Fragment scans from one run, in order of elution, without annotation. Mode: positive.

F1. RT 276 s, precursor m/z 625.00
91.054[32%]
105.070[20%]
115.054[26%]
120.081[25%]
121.029[100%]
128.062[32%]
135.082[22%]
161.060[21%]
161.096[24%]
171.081[26%]
184.074[45%]
186.091[22%]
189.091[31%]
340.296[62%]
465.267[44%]
479.245[34%]
485.200[92%]
621.383[41%]

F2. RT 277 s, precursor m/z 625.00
91.054[34%]
104.107[21%]
115.054[25%]
120.082[22%]
121.029[100%]
128.062[28%]
161.060[22%]
161.097[25%]
171.081[25%]
184.074[47%]
186.092[32%]
189.091[34%]
340.296[98%]
465.266[56%]
479.246[37%]
485.199[49%]
495.276[25%]
621.383[42%]

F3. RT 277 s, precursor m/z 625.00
91.055[29%]
115.054[19%]
120.081[18%]
121.029[78%]
128.062[21%]
149.024[18%]
161.060[25%]
161.096[18%]
171.080[19%]
184.073[40%]
186.092[23%]
189.091[26%]
340.296[100%]
341.299[17%]
465.266[47%]
479.247[37%]
495.278[28%]
621.384[49%]

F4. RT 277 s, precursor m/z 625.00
91.054[41%]
120.082[27%]
121.029[92%]
128.062[26%]
142.123[25%]
149.024[27%]
161.060[44%]
184.073[41%]
189.092[29%]
200.072[33%]
248.165[39%]
308.187[45%]
340.296[100%]
465.267[51%]
479.247[59%]
495.276[33%]
621.383[82%]
622.386[24%]

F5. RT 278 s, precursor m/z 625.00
91.054[47%]
120.081[29%]
121.029[100%]
128.062[27%]
142.123[31%]
149.024[33%]
161.060[68%]
184.073[31%]
189.091[31%]
200.071[44%]
248.165[51%]
308.187[63%]
327.178[28%]
340.296[56%]
465.265[40%]
479.245[65%]
621.382[86%]
622.386[28%]

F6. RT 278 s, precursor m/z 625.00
91.054[47%]
120.081[21%]
121.029[100%]
128.062[24%]
142.123[29%]
149.024[29%]
161.060[70%]
171.081[23%]
178.086[20%]
184.074[20%]
189.091[32%]
200.071[42%]
248.164[33%]
308.187[40%]
327.178[24%]
465.266[34%]
479.246[48%]
621.383[62%]

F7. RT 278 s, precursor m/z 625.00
91.054[41%]
115.054[17%]
121.029[100%]
128.062[22%]
133.066[17%]
142.123[24%]
149.024[22%]
161.060[66%]
161.096[18%]
171.081[28%]
178.086[18%]
189.091[31%]
200.070[33%]
217.087[19%]
305.100[16%]
465.266[31%]
479.246[24%]
621.383[41%]

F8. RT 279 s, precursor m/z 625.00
91.054[43%]
115.054[16%]
121.029[100%]
128.062[22%]
142.123[27%]
149.023[22%]
156.101[18%]
161.060[75%]
161.096[18%]
171.081[28%]
178.086[20%]
189.091[34%]
200.071[30%]
217.086[19%]
341.157[19%]
408.105[16%]
465.267[34%]
621.382[39%]

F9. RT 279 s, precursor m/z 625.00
91.054[61%]
121.029[96%]
128.062[23%]
133.067[26%]
142.122[36%]
149.024[37%]
156.102[20%]
161.060[100%]
171.082[29%]
178.086[26%]
189.091[31%]
200.071[35%]
217.087[19%]
305.100[24%]
341.158[32%]
408.106[21%]
465.267[36%]
621.383[59%]

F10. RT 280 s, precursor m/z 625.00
91.054[60%]
115.054[14%]
121.029[55%]
128.063[17%]
133.064[17%]
142.123[27%]
149.024[43%]
161.060[100%]
178.086[28%]
184.074[15%]
189.091[17%]
200.071[44%]
305.100[29%]
341.157[32%]
408.105[22%]
465.267[32%]
621.383[59%]
622.385[17%]

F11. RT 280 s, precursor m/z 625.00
91.054[59%]
105.070[14%]
121.029[25%]
133.064[15%]
133.088[18%]
142.123[14%]
149.024[44%]
161.060[100%]
178.086[28%]
184.074[14%]
200.071[52%]
305.100[30%]
341.158[21%]
408.106[22%]
465.266[35%]
479.246[14%]
621.383[50%]
622.387[15%]

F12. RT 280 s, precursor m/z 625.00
89.060[13%]
91.054[65%]
105.070[15%]
115.055[13%]
133.087[26%]
149.024[37%]
161.060[100%]
177.111[15%]
178.086[27%]
184.073[16%]
193.050[15%]
200.070[50%]
271.122[13%]
305.100[24%]
408.105[23%]
465.266[44%]
479.247[19%]
621.383[45%]

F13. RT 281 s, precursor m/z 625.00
89.060[13%]
91.054[66%]
105.070[14%]
133.087[27%]
149.024[25%]
161.060[100%]
162.062[13%]
177.112[16%]
178.087[29%]
184.074[13%]
193.050[19%]
200.071[35%]
271.123[12%]
305.100[16%]
408.105[25%]
465.267[45%]
479.247[21%]
621.384[37%]

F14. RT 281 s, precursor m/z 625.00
91.054[57%]
105.070[9%]
133.064[13%]
133.076[10%]
149.024[16%]
161.060[100%]
162.062[11%]
178.086[29%]
184.074[11%]
193.050[16%]
200.070[17%]
224.143[12%]
305.100[9%]
399.200[11%]
408.105[26%]
465.267[32%]
479.246[18%]
621.383[29%]

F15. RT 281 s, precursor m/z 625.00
77.039[12%]
79.055[9%]
91.054[87%]
103.054[8%]
105.070[7%]
119.049[11%]
133.067[18%]
149.024[9%]
161.060[100%]
162.063[11%]
178.087[32%]
193.050[10%]
200.070[9%]
224.144[9%]
408.107[25%]
465.268[15%]
479.248[10%]
621.384[12%]

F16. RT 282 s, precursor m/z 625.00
91.054[50%]
103.055[6%]
118.042[6%]
119.049[9%]
133.066[22%]
149.024[9%]
161.060[100%]
162.063[12%]
178.087[29%]
193.050[6%]
200.070[8%]
224.144[7%]
408.105[27%]
409.109[6%]
465.267[15%]
479.247[8%]
562.393[9%]
621.384[9%]

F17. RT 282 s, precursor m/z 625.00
91.054[52%]
103.054[5%]
118.042[5%]
119.049[9%]
133.065[21%]
149.024[11%]
161.060[100%]
162.063[10%]
178.087[28%]
184.074[5%]
200.070[9%]
305.100[6%]
408.106[27%]
409.109[6%]
465.266[17%]
479.248[7%]
562.394[11%]
621.384[5%]

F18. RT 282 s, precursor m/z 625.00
91.054[50%]
105.070[6%]
119.050[8%]
133.065[21%]
149.023[19%]
161.060[100%]
162.063[10%]
178.087[30%]
184.074[7%]
200.070[14%]
208.112[7%]
255.066[6%]
271.062[7%]
305.100[12%]
408.105[27%]
465.266[21%]
479.246[7%]
562.393[11%]

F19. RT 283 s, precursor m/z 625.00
91.054[51%]
120.082[10%]
133.066[21%]
149.024[36%]
161.060[100%]
162.063[10%]
177.103[10%]
178.086[30%]
184.073[11%]
200.071[29%]
208.113[9%]
253.051[10%]
255.066[19%]
305.100[22%]
408.106[26%]
465.266[25%]
479.245[10%]
562.393[13%]

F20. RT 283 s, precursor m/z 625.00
91.054[59%]
120.081[18%]
133.065[20%]
149.024[64%]
161.060[100%]
177.102[23%]
178.086[28%]
184.074[22%]
200.071[69%]
224.144[18%]
253.050[20%]
255.065[50%]
258.113[16%]
305.100[42%]
337.209[20%]
408.106[25%]
465.266[29%]
562.393[18%]

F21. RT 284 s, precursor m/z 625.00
91.054[48%]
114.092[18%]
149.024[69%]
161.060[64%]
177.102[24%]
178.086[18%]
184.074[23%]
184.113[20%]
200.071[100%]
224.143[24%]
253.051[25%]
255.066[84%]
258.112[24%]
305.100[44%]
337.210[33%]
456.249[18%]
465.266[18%]
562.393[18%]

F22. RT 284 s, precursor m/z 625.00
91.055[35%]
149.024[57%]
161.061[36%]
184.074[21%]
184.112[33%]
185.121[22%]
200.071[100%]
200.143[27%]
212.145[20%]
214.123[18%]
253.050[26%]
255.066[100%]
258.112[31%]
305.100[36%]
337.210[31%]
396.229[25%]
456.250[23%]
562.393[26%]

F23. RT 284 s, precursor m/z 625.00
91.055[24%]
149.024[35%]
161.060[21%]
184.074[18%]
184.113[43%]
185.119[26%]
200.071[100%]
200.143[33%]
212.144[19%]
214.124[22%]
253.051[20%]
255.066[84%]
258.112[25%]
305.101[22%]
337.210[20%]
396.228[30%]
456.250[23%]
562.393[28%]

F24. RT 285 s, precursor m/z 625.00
91.054[16%]
149.024[18%]
156.081[14%]
161.060[15%]
184.073[15%]
184.113[34%]
185.120[20%]
200.071[100%]
200.144[28%]
201.075[13%]
212.144[14%]
214.123[18%]
255.066[51%]
258.113[12%]
296.202[11%]
396.228[26%]
456.250[17%]
562.394[19%]

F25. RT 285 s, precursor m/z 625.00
91.055[13%]
149.023[10%]
156.081[12%]
161.060[10%]
172.075[9%]
184.073[16%]
184.113[22%]
185.120[12%]
200.071[100%]
200.144[17%]
201.074[13%]
212.144[12%]
214.124[12%]
240.043[9%]
255.066[28%]
391.126[10%]
396.229[25%]
562.394[11%]

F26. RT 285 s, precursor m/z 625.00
91.054[14%]
120.082[9%]
149.024[10%]
156.081[13%]
161.061[10%]
184.074[17%]
184.113[13%]
200.071[100%]
200.143[11%]
201.073[13%]
212.143[9%]
240.042[12%]
255.066[16%]
365.194[9%]
369.201[10%]
391.127[19%]
396.228[30%]
562.393[9%]

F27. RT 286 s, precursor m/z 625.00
91.054[18%]
104.107[11%]
120.082[11%]
149.024[13%]
156.080[12%]
161.060[13%]
184.074[24%]
200.071[100%]
201.074[14%]
212.144[12%]
240.042[16%]
255.066[12%]
369.201[17%]
391.127[30%]
396.228[54%]
397.231[14%]
453.174[11%]
562.394[11%]

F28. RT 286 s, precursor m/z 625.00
91.054[29%]
104.108[15%]
120.081[18%]
149.024[19%]
161.060[20%]
184.074[31%]
191.071[14%]
200.071[91%]
212.143[17%]
240.042[15%]
290.269[15%]
369.202[27%]
391.127[50%]
396.228[100%]
397.230[27%]
453.173[18%]
509.293[23%]
562.393[20%]

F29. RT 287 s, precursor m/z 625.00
91.055[31%]
120.081[17%]
149.025[15%]
161.060[20%]
184.074[26%]
191.071[14%]
200.071[44%]
212.144[16%]
255.066[15%]
369.201[23%]
391.127[56%]
396.228[100%]
397.232[25%]
442.238[15%]
509.292[31%]
523.273[21%]
539.303[16%]
562.394[25%]

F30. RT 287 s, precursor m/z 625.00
91.055[40%]
120.081[22%]
133.087[19%]
161.060[31%]
184.074[33%]
200.071[24%]
212.144[21%]
255.066[46%]
369.202[24%]
391.127[100%]
392.131[20%]
396.228[81%]
397.231[23%]
442.236[24%]
509.294[41%]
523.271[35%]
539.303[29%]
562.393[43%]

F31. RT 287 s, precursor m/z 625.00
91.055[32%]
97.065[16%]
137.024[19%]
161.061[27%]
184.073[18%]
199.076[22%]
212.144[20%]
253.141[15%]
255.066[100%]
256.069[16%]
391.127[97%]
392.130[21%]
396.228[30%]
442.236[18%]
509.293[26%]
523.273[31%]
539.303[21%]
562.394[44%]

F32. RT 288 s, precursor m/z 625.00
91.054[15%]
128.060[10%]
133.087[11%]
137.023[17%]
161.060[12%]
181.065[14%]
184.073[8%]
199.076[23%]
212.143[12%]
227.071[11%]
255.065[100%]
256.069[16%]
391.127[57%]
392.130[12%]
509.292[12%]
523.272[18%]
562.394[31%]
563.395[9%]

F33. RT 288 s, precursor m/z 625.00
91.054[10%]
128.061[7%]
133.087[10%]
137.024[18%]
153.069[8%]
181.065[14%]
199.076[25%]
212.144[9%]
215.071[7%]
227.071[12%]
253.050[9%]
255.066[100%]
256.069[17%]
391.126[31%]
509.293[9%]
523.272[13%]
562.394[25%]
563.397[8%]

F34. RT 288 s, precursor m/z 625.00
91.054[8%]
128.062[6%]
133.087[8%]
137.024[18%]
153.070[7%]
181.065[13%]
199.076[23%]
215.071[7%]
227.071[12%]
237.056[6%]
253.050[10%]
255.065[100%]
256.069[17%]
391.127[15%]
456.249[6%]
509.293[9%]
523.273[9%]
562.394[20%]

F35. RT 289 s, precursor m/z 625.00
91.054[7%]
118.066[6%]
128.063[5%]
137.023[18%]
145.076[8%]
153.070[7%]
181.065[14%]
199.076[25%]
215.071[6%]
227.071[12%]
237.056[6%]
253.050[9%]
255.066[100%]
256.069[17%]
391.127[6%]
456.249[7%]
509.294[7%]
562.394[12%]

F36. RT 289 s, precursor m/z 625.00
91.054[6%]
118.065[8%]
128.063[5%]
137.024[19%]
145.076[9%]
152.062[6%]
153.070[7%]
181.065[14%]
199.076[26%]
227.071[13%]
227.154[5%]
237.055[6%]
253.050[6%]
255.066[100%]
256.069[18%]
456.249[8%]
509.293[6%]
562.393[7%]

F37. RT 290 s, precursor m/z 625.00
91.054[6%]
118.065[9%]
128.062[5%]
137.024[19%]
145.076[11%]
152.062[6%]
153.070[8%]
181.065[15%]
199.076[26%]
227.071[13%]
227.154[5%]
237.055[7%]
255.066[100%]
256.069[18%]
450.293[5%]
456.249[8%]
509.293[7%]
562.394[5%]

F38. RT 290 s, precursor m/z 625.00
91.054[6%]
118.065[14%]
128.063[4%]
137.024[21%]
145.076[16%]
152.062[6%]
153.069[7%]
181.065[14%]
199.076[26%]
227.071[13%]
227.154[8%]
237.056[7%]
247.181[5%]
255.066[100%]
256.069[18%]
450.293[9%]
456.249[10%]
509.293[9%]

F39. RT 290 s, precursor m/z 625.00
91.055[8%]
118.065[23%]
137.024[21%]
145.076[27%]
153.070[7%]
181.065[13%]
184.073[7%]
199.076[24%]
227.071[11%]
227.155[14%]
247.181[9%]
255.066[100%]
256.070[17%]
450.294[13%]
456.250[16%]
481.263[8%]
509.293[15%]
562.393[7%]

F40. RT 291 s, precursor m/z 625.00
91.054[12%]
118.065[44%]
137.024[23%]
145.076[52%]
181.065[13%]
184.073[12%]
199.076[23%]
227.155[27%]
247.181[19%]
255.066[100%]
256.069[16%]
438.239[11%]
450.294[19%]
456.249[42%]
457.252[12%]
481.263[21%]
509.293[27%]
562.393[15%]

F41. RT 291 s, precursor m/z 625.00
91.054[23%]
118.065[76%]
137.024[26%]
145.076[91%]
184.073[23%]
209.202[23%]
227.155[47%]
247.181[45%]
255.066[94%]
365.194[24%]
438.239[25%]
450.294[27%]
456.249[100%]
457.253[28%]
481.263[58%]
509.293[45%]
523.272[24%]
562.394[37%]

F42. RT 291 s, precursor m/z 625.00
91.055[24%]
118.066[57%]
145.076[67%]
184.074[26%]
209.201[24%]
227.155[36%]
247.181[46%]
255.065[47%]
362.280[23%]
365.194[31%]
368.180[24%]
438.238[24%]
456.249[100%]
457.252[32%]
481.263[68%]
509.293[45%]
523.272[28%]
562.394[52%]

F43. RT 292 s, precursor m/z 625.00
91.055[37%]
118.065[42%]
145.076[52%]
184.073[36%]
209.201[27%]
214.159[29%]
247.180[48%]
255.066[36%]
292.264[27%]
362.280[75%]
365.193[53%]
438.240[27%]
456.249[100%]
457.254[34%]
481.263[67%]
509.293[82%]
523.273[45%]
562.393[86%]

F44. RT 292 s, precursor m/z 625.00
91.055[34%]
184.073[34%]
198.149[30%]
214.159[37%]
247.181[26%]
255.067[25%]
256.228[26%]
275.080[26%]
309.177[26%]
362.280[93%]
365.194[55%]
367.207[26%]
450.294[25%]
456.249[40%]
481.261[27%]
509.293[100%]
523.272[46%]
562.393[68%]

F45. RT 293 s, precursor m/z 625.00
91.054[28%]
180.139[31%]
184.073[28%]
198.149[50%]
214.159[33%]
275.079[25%]
309.177[33%]
313.119[30%]
362.280[73%]
365.193[57%]
367.207[27%]
395.196[23%]
441.247[21%]
450.293[41%]
509.293[100%]
510.296[21%]
523.272[35%]
562.393[37%]

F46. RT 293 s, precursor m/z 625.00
91.055[28%]
120.082[22%]
180.138[28%]
184.074[32%]
196.095[28%]
198.149[62%]
214.159[27%]
275.080[25%]
309.178[44%]
313.119[25%]
362.280[38%]
365.194[65%]
367.209[29%]
441.246[23%]
450.294[64%]
509.293[100%]
510.296[21%]
523.273[33%]

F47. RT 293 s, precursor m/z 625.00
91.054[30%]
120.081[25%]
149.024[25%]
161.060[25%]
184.073[36%]
196.094[33%]
198.149[69%]
309.178[53%]
365.193[73%]
367.208[34%]
383.202[24%]
441.245[32%]
450.293[100%]
486.357[64%]
509.293[84%]
523.272[37%]
605.297[25%]
623.307[27%]

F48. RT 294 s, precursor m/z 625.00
91.054[20%]
149.024[19%]
161.060[22%]
184.074[26%]
198.149[29%]
207.066[20%]
233.202[26%]
309.178[24%]
365.193[32%]
367.208[23%]
441.245[20%]
450.294[90%]
451.298[20%]
486.358[100%]
487.361[30%]
509.292[27%]
605.297[22%]
623.308[22%]

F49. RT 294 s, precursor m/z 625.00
91.054[10%]
114.092[10%]
149.023[11%]
151.122[12%]
161.060[14%]
184.074[18%]
207.066[13%]
233.201[19%]
297.218[12%]
365.193[12%]
367.208[12%]
450.293[69%]
451.298[16%]
486.358[100%]
487.361[31%]
575.285[12%]
605.296[11%]
623.307[12%]

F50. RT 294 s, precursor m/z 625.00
91.054[6%]
114.092[7%]
149.024[8%]
151.123[8%]
161.060[8%]
184.074[13%]
207.066[9%]
233.202[14%]
295.163[8%]
297.218[8%]
367.209[9%]
450.294[52%]
451.297[13%]
463.326[6%]
486.358[100%]
487.361[31%]
575.287[7%]
623.306[6%]

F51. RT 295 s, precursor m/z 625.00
91.054[5%]
104.107[6%]
149.023[5%]
151.122[7%]
161.060[7%]
184.073[14%]
207.066[8%]
233.201[11%]
238.217[5%]
256.228[7%]
295.163[10%]
367.208[6%]
384.203[5%]
450.294[39%]
451.297[9%]
463.325[5%]
486.358[100%]
487.361[31%]

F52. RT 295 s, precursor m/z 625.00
91.054[7%]
104.108[8%]
133.088[7%]
149.024[6%]
151.123[10%]
161.060[8%]
184.074[18%]
207.066[7%]
233.202[16%]
238.217[6%]
256.227[9%]
295.163[14%]
367.210[8%]
384.204[8%]
450.294[32%]
451.297[7%]
486.358[100%]
487.361[31%]

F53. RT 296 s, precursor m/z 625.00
69.045[10%]
91.054[10%]
104.107[11%]
133.086[14%]
151.123[23%]
161.060[15%]
184.074[26%]
233.202[36%]
256.227[13%]
295.162[27%]
362.280[39%]
367.209[12%]
384.204[15%]
450.293[26%]
486.358[100%]
487.361[32%]
553.319[10%]
607.313[11%]

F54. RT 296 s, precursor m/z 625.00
69.045[7%]
104.107[7%]
133.089[7%]
151.123[17%]
161.060[10%]
184.074[15%]
233.202[28%]
273.195[7%]
295.163[14%]
344.269[10%]
345.257[10%]
362.280[100%]
363.283[23%]
367.208[9%]
384.204[7%]
486.358[30%]
487.361[9%]
607.312[9%]

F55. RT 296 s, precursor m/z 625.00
151.123[7%]
184.073[7%]
233.202[11%]
273.196[7%]
274.184[5%]
291.206[6%]
344.270[12%]
345.257[13%]
362.281[100%]
363.284[26%]
486.357[5%]
607.312[5%]

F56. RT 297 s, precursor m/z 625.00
151.123[4%]
184.074[5%]
233.201[7%]
273.196[10%]
274.184[7%]
291.206[8%]
344.270[18%]
345.257[19%]
362.280[100%]
363.284[20%]
607.312[5%]

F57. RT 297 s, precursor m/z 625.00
273.196[7%]
274.185[5%]
291.206[6%]
344.270[13%]
345.257[13%]
362.280[100%]
363.284[20%]

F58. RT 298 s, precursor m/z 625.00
149.024[4%]
167.062[6%]
184.073[6%]
271.061[6%]
273.196[6%]
291.205[6%]
302.212[14%]
344.270[11%]
345.257[11%]
362.280[100%]
363.284[23%]
367.209[7%]
421.111[4%]
553.318[8%]
567.299[5%]

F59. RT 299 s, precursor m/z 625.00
91.055[10%]
149.024[13%]
167.062[17%]
184.073[15%]
185.072[10%]
271.061[26%]
290.248[9%]
302.212[38%]
344.270[9%]
345.258[10%]
362.280[100%]
363.284[23%]
365.193[10%]
367.209[21%]
421.112[13%]
441.245[10%]
553.319[32%]
567.298[11%]

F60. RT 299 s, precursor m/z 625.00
91.054[20%]
104.107[16%]
115.054[17%]
149.024[24%]
167.062[26%]
184.074[32%]
207.066[16%]
271.061[74%]
290.248[23%]
302.212[46%]
362.281[67%]
365.194[21%]
367.209[44%]
421.111[25%]
441.246[16%]
553.320[100%]
554.322[24%]
567.298[22%]

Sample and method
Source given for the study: cover crops
Study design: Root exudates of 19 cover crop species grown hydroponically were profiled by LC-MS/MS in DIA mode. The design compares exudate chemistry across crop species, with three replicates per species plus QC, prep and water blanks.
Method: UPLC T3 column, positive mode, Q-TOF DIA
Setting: hydroponic
Material: root exudate
Study: CoverCrop RootExudates LCMS/MS DIA
